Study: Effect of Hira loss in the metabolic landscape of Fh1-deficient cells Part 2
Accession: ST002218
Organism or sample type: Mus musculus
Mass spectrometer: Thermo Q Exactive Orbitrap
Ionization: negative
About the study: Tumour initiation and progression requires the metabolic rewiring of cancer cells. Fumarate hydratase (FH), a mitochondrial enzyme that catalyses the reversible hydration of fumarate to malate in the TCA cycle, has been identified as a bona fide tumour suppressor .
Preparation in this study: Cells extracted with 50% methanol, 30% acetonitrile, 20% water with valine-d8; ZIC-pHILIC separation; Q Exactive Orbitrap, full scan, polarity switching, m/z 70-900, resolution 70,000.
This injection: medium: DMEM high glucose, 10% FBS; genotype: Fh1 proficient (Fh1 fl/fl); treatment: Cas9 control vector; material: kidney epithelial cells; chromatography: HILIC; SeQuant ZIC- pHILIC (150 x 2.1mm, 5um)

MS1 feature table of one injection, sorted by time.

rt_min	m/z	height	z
3.67	89.020	3.5e5	-
3.67	187.072	3.4e5	-
3.67	329.151	3.1e5	-
3.67	353.116	2.8e5	-
3.67	116.929	2.5e5	-
3.67	562.221	2.4e5	1
3.67	115.921	2.3e5	-
3.67	188.093	2.0e5	-
3.67	356.160	1.6e5	-
3.67	310.130	1.4e5	-
3.67	260.060	1.3e5	-
3.67	223.109	1.1e5	-
3.67	586.248	1.1e5	-
3.67	200.174	1.1e5	-
3.67	119.050	1.1e5	-
3.67	313.141	1.1e5	-
3.67	269.103	1.0e5	-
3.67	128.027	8.9e4	-
3.67	128.019	8.7e4	-
3.67	440.165	8.7e4	-
3.69	130.087	1.1e6	-
3.69	351.133	1.0e6	1
3.69	408.142	9.7e5	1
3.69	238.128	6.5e5	-
3.69	201.088	4.7e5	-
3.69	306.058	4.3e5	-
3.69	165.069	3.8e5	-
3.69	204.064	3.2e5	-
3.69	233.084	2.7e5	-
3.69	229.083	2.4e5	-
3.69	184.061	2.2e5	-
3.69	128.031	2.1e5	-
3.69	230.115	1.8e5	-
3.69	204.088	1.7e5	-
3.69	279.039	1.6e5	-
3.69	192.067	1.4e5	-
3.69	342.135	1.1e5	-
3.69	330.131	1.1e5	-
3.69	397.198	8.8e4	-
3.72	315.097	5.2e5	1
3.72	164.077	4.4e5	-
3.72	103.040	3.4e5	-
3.72	386.183	2.4e5	-
3.72	128.030	2.2e5	-
3.72	366.167	2.2e5	-
3.72	164.048	1.8e5	-
3.72	343.073	1.8e5	-
3.72	189.057	1.6e5	-
3.72	265.148	1.4e5	-
3.72	534.234	1.1e5	-
3.72	260.129	8.7e4	-
3.74	372.105	1.0e6	1
3.74	73.030	8.8e5	-
3.74	243.062	3.2e5	-
3.74	257.078	2.7e5	-
3.74	139.007	1.4e5	-
3.74	322.989	1.0e5	-
3.74	324.987	9.3e4	-
3.74	300.145	8.3e4	-
3.76	223.039	2.8e5	-
3.76	410.158	2.6e5	-
3.76	164.036	1.7e5	-
3.76	80.917	1.5e5	-
3.76	78.919	1.5e5	-
3.76	342.087	1.0e5	-
3.76	303.145	9.8e4	-
3.76	141.924	9.7e4	-
3.78	533.231	2.8e5	-
3.78	308.074	1.8e5	-
3.78	413.168	1.0e5	-
3.78	298.141	9.8e4	-
3.78	128.044	9.7e4	-
3.80	374.121	3.9e5	1
3.80	245.078	1.9e5	-
3.80	156.963	1.5e5	-
3.80	320.123	9.7e4	-
3.82	94.981	1.1e6	-
3.84	141.056	8.6e4	-
3.86	190.010	1.2e5	-
3.89	115.040	4.6e5	-
3.89	317.079	2.8e5	-
3.89	206.047	2.2e5	-
3.93	328.046	1.3e5	-
3.93	219.167	9.8e4	-
3.95	251.032	1.1e5	-
3.97	98.025	7.1e5	-
3.99	356.172	9.4e4	-
4.01	273.076	9.7e5	1
4.01	444.199	2.5e5	1
4.01	569.142	1.1e5	-
4.01	443.032	9.1e4	-
4.03	530.180	8.6e5	1
4.03	226.083	1.8e5	-
4.03	484.164	1.5e5	-
4.03	358.054	1.3e5	-
4.03	119.071	1.1e5	-
4.03	209.949	8.5e4	-
4.05	124.984	1.6e5	-
4.05	235.954	1.2e5	-
4.08	87.009	5.0e5	-
4.10	467.184	5.5e5	1
4.10	300.120	3.5e5	-
4.10	424.101	1.7e5	-
4.10	364.038	1.2e5	-
4.10	92.025	9.9e4	-
4.12	213.013	7.2e5	-
4.12	236.060	1.3e5	-
4.12	449.178	9.2e4	-
4.14	128.030	7.7e5	-
4.14	219.103	5.4e5	-
4.14	575.126	1.1e5	-
4.14	97.041	8.4e4	-
4.18	191.031	4.8e5	-
4.18	280.079	4.5e5	1
4.18	130.081	4.2e5	-
4.18	128.028	4.0e5	-
4.18	130.083	3.0e5	-
4.18	127.995	2.7e5	-
4.18	130.094	2.4e5	-
4.18	130.105	1.5e5	-
4.20	129.032	5.3e5	-
4.20	80.965	3.3e5	-
4.20	128.046	2.8e5	-
4.20	247.094	2.6e5	-
4.20	130.071	1.6e5	-
4.20	152.002	1.6e5	-
4.20	128.015	1.4e5	-
4.20	130.098	1.4e5	-
4.20	130.127	1.4e5	-
4.20	701.236	1.3e5	1
4.20	128.057	9.1e4	-
4.20	371.066	8.1e4	-
4.22	128.023	1.9e5	-
4.22	295.034	1.3e5	-
4.22	120.046	1.2e5	-
4.22	128.010	1.0e5	-
4.22	218.103	9.3e4	-
4.24	111.020	7.8e5	-
4.24	98.025	7.2e5	1
4.24	85.030	5.9e5	-
4.24	430.085	5.3e5	1
4.24	128.017	2.3e5	-
4.24	243.956	9.7e4	-
4.24	103.015	9.6e4	-
4.24	303.145	9.5e4	-
4.26	158.082	2.4e5	-
4.26	126.905	1.9e5	-
4.26	226.012	1.9e5	-
4.26	227.093	1.1e5	-
4.26	177.034	1.0e5	-
4.26	220.106	9.4e4	-
4.28	129.032	8.0e5	-
4.28	366.167	4.9e5	-
4.28	129.056	4.5e5	-
4.28	302.001	2.8e5	-
4.28	130.095	2.7e5	-
4.28	131.084	2.6e5	-
4.28	641.173	2.5e5	-
4.28	368.108	1.6e5	-
4.28	196.073	1.1e5	-
4.31	176.056	9.9e5	1
4.31	130.072	2.7e5	-
4.31	130.102	2.3e5	-
4.31	184.061	2.0e5	-
4.31	130.079	1.8e5	-
4.31	581.109	1.3e5	-
4.31	130.046	1.2e5	-
4.31	135.971	1.1e5	-
4.31	422.219	9.8e4	-
4.31	482.176	9.7e4	-
4.33	128.020	7.7e5	-
4.33	128.050	7.1e5	-
4.33	227.961	6.9e5	-
4.33	490.148	6.4e5	1
4.33	96.970	5.7e5	-
4.33	128.043	4.7e5	-
4.33	128.074	3.9e5	-
4.33	130.104	1.4e5	-
4.33	137.001	9.9e4	-
4.33	321.113	9.9e4	-
4.33	123.045	8.7e4	-
4.33	460.194	8.6e4	-
4.33	165.092	8.5e4	-
4.35	73.030	9.2e5	-
4.35	222.122	3.2e5	-
4.35	550.211	2.7e5	-
4.35	247.994	1.8e5	-
4.35	219.184	1.3e5	-
4.35	94.030	1.1e5	-
4.35	428.171	1.0e5	-
4.35	331.152	8.9e4	-
4.37	128.045	3.1e5	-
4.37	128.047	1.8e5	-
4.37	189.088	1.8e5	-
4.37	169.066	1.2e5	-
4.37	259.083	1.0e5	-
4.37	510.246	8.5e4	-
4.39	129.056	4.0e5	-
4.39	126.020	1.5e5	-
4.39	112.999	9.6e4	-
4.39	367.171	8.9e4	-
4.39	196.098	8.7e4	-
4.41	98.025	8.2e5	-
4.41	115.040	5.3e5	-
4.41	533.231	2.2e5	1
4.41	294.120	1.9e5	-
4.43	140.986	1.4e5	-
4.43	71.014	1.3e5	-
4.47	116.035	7.5e5	-
4.47	165.077	2.1e5	-
4.47	160.062	1.7e5	-
4.47	211.134	1.3e5	-
4.47	301.042	1.3e5	-
4.47	298.141	9.9e4	-
4.49	150.017	5.5e5	-
4.52	297.071	4.0e5	1
4.52	130.051	1.1e5	-
4.54	148.040	7.9e5	1
4.54	275.088	1.4e5	-
4.54	190.010	1.0e5	-
4.54	244.171	1.0e5	-
4.54	264.161	8.6e4	-
4.54	212.018	8.2e4	-
4.56	94.981	1.0e6	-
4.56	109.041	2.0e5	-
4.56	82.030	1.2e5	-
4.56	245.114	9.6e4	-
4.56	99.020	8.4e4	-
4.58	178.072	7.5e5	1
4.58	144.030	6.7e5	-
4.58	129.056	4.1e5	1
4.58	130.101	1.6e5	-
4.58	146.027	1.3e5	-
4.58	97.030	8.8e4	-
4.58	139.051	8.3e4	-
4.60	116.072	6.8e5	-
4.60	115.004	5.6e5	1
4.60	126.020	3.3e5	-
4.60	253.050	2.8e5	-
4.60	130.094	2.1e5	-
4.60	146.040	1.9e5	-
4.60	130.070	1.7e5	-
4.60	195.045	1.5e5	-
4.60	221.150	1.0e5	-
4.60	130.098	1.0e5	-
4.60	146.035	8.8e4	-
4.62	73.030	9.2e5	-
4.62	146.052	2.5e5	-
4.62	130.103	2.1e5	-
4.62	386.183	1.6e5	-
4.62	130.076	1.3e5	-
4.62	146.064	1.1e5	-
4.64	130.072	2.5e5	-
4.64	250.037	1.7e5	-
4.66	168.028	2.1e5	-
4.66	130.104	1.6e5	-
4.66	137.024	1.3e5	-
4.66	260.129	1.2e5	-
4.68	74.025	5.5e5	-
4.68	130.083	4.3e5	-
4.68	206.047	2.6e5	-
4.68	381.204	2.6e5	1
4.68	328.156	1.0e5	-
4.68	325.156	8.3e4	-
4.70	130.082	4.1e5	-
4.70	158.082	1.8e5	-
4.70	147.043	1.4e5	-
4.70	130.073	1.3e5	-
4.70	130.127	9.2e4	-
4.72	104.035	4.8e5	-
4.72	84.046	1.6e5	-
4.72	71.014	1.4e5	-
4.72	342.135	1.0e5	-
4.74	293.099	4.0e5	1
4.77	315.081	3.4e5	1
4.77	70.030	1.2e5	-
4.77	245.971	1.1e5	-
4.77	355.098	1.0e5	-
4.79	380.132	1.3e5	-
4.79	335.090	1.2e5	-
4.79	209.042	1.0e5	-
4.79	146.036	8.6e4	-
4.81	357.134	3.4e5	-
4.81	117.039	1.3e5	-
4.81	149.043	1.3e5	-
4.85	124.991	7.7e5	-
4.85	231.024	2.4e5	-
4.85	267.074	1.8e5	-
4.85	227.072	1.3e5	-
4.85	219.164	1.2e5	-
4.85	127.040	1.1e5	-
4.85	106.041	1.0e5	-
4.87	317.079	3.3e5	-
4.87	350.121	1.8e5	-
4.87	148.037	1.6e5	-
4.87	83.025	1.3e5	-
4.87	283.069	1.1e5	-
4.87	551.242	8.6e4	-
4.89	85.030	6.1e5	-
4.89	384.178	1.9e5	-
4.89	232.026	1.1e5	-
4.89	320.011	1.0e5	-
4.89	127.051	9.1e4	-
4.91	124.991	8.5e5	-
4.91	233.021	1.7e5	-
4.91	173.082	1.4e5	-
4.93	337.088	3.4e5	-
4.93	297.095	2.4e5	-
4.93	149.043	2.0e5	-
4.93	219.098	2.0e5	-
4.93	490.110	1.1e5	-
4.93	530.165	1.0e5	-
4.93	303.145	9.9e4	-
4.95	319.077	1.0e6	1
4.95	116.035	9.9e5	-
4.95	322.009	6.0e5	1
4.95	359.132	4.4e5	1
4.95	359.070	1.1e5	-
4.95	268.003	1.0e5	-
4.95	318.149	8.5e4	-
4.98	188.036	2.9e5	-
4.98	244.094	2.3e5	-
4.98	307.167	1.1e5	-
5.00	170.997	1.1e6	-
5.00	73.030	8.7e5	-
5.00	173.057	3.6e5	-
5.00	100.041	3.0e5	-
5.00	148.038	1.8e5	-
5.00	164.039	1.1e5	-
5.02	404.188	1.0e6	1
5.02	121.051	6.4e5	1
5.02	377.143	2.3e5	-
5.02	115.921	2.2e5	-
5.02	369.134	1.3e5	-
5.02	150.048	1.3e5	-
5.02	340.132	1.1e5	-
5.04	310.130	1.3e5	-
5.04	111.045	8.5e4	-
5.06	189.077	9.0e4	-
5.08	467.184	1.4e5	-
5.08	444.199	1.0e5	-
5.10	374.116	1.7e5	-
5.10	128.072	1.2e5	-
5.16	149.061	8.7e4	-
5.18	73.030	9.0e5	-
5.18	194.082	8.7e4	-
5.23	225.056	2.3e5	-
5.23	851.331	1.3e5	1
5.25	367.118	2.3e5	-
5.25	288.060	1.3e5	-
5.25	139.007	1.3e5	-
5.27	640.243	6.2e5	1
5.27	256.094	1.8e5	-
5.27	226.084	1.5e5	-
5.27	323.042	1.4e5	-
5.27	203.075	1.3e5	-
5.27	451.137	1.2e5	-
5.29	407.173	1.0e6	1
5.29	306.077	3.0e5	1
5.29	116.051	2.4e5	-
5.29	655.227	1.9e5	1
5.31	377.048	3.7e5	-
5.31	625.259	2.7e5	1
5.31	155.046	2.3e5	-
5.31	308.058	1.9e5	-
5.31	222.098	1.7e5	-
5.31	301.060	1.0e5	-
5.33	73.030	8.6e5	-
5.33	225.065	5.9e5	1
5.33	117.019	4.3e5	-
5.33	424.173	1.8e5	1
5.33	194.906	1.7e5	-
5.33	255.110	1.2e5	-
5.33	273.076	9.3e4	-
5.35	203.093	1.2e5	-
5.35	244.119	1.1e5	-
5.35	215.067	1.0e5	-
5.35	204.080	1.0e5	-
5.37	85.030	5.5e5	-
5.37	866.316	1.2e5	1
5.39	274.105	1.7e5	-
5.41	436.153	1.2e5	-
5.44	113.036	5.0e5	-
5.44	392.127	1.8e5	1
5.44	265.057	1.3e5	-
5.44	137.036	1.0e5	-
5.46	73.030	8.5e5	-
5.52	157.025	9.9e5	1
5.54	116.072	2.5e5	-
5.60	389.158	1.5e5	1
5.60	492.200	1.1e5	-
5.63	73.030	8.6e5	-
5.63	309.059	1.3e5	-
5.69	180.034	5.9e5	1
5.71	146.082	4.0e5	-
5.73	470.218	1.2e5	-
5.73	458.215	8.9e4	-
5.73	83.025	8.2e4	-
5.77	219.187	1.3e5	-
5.79	73.030	8.5e5	-
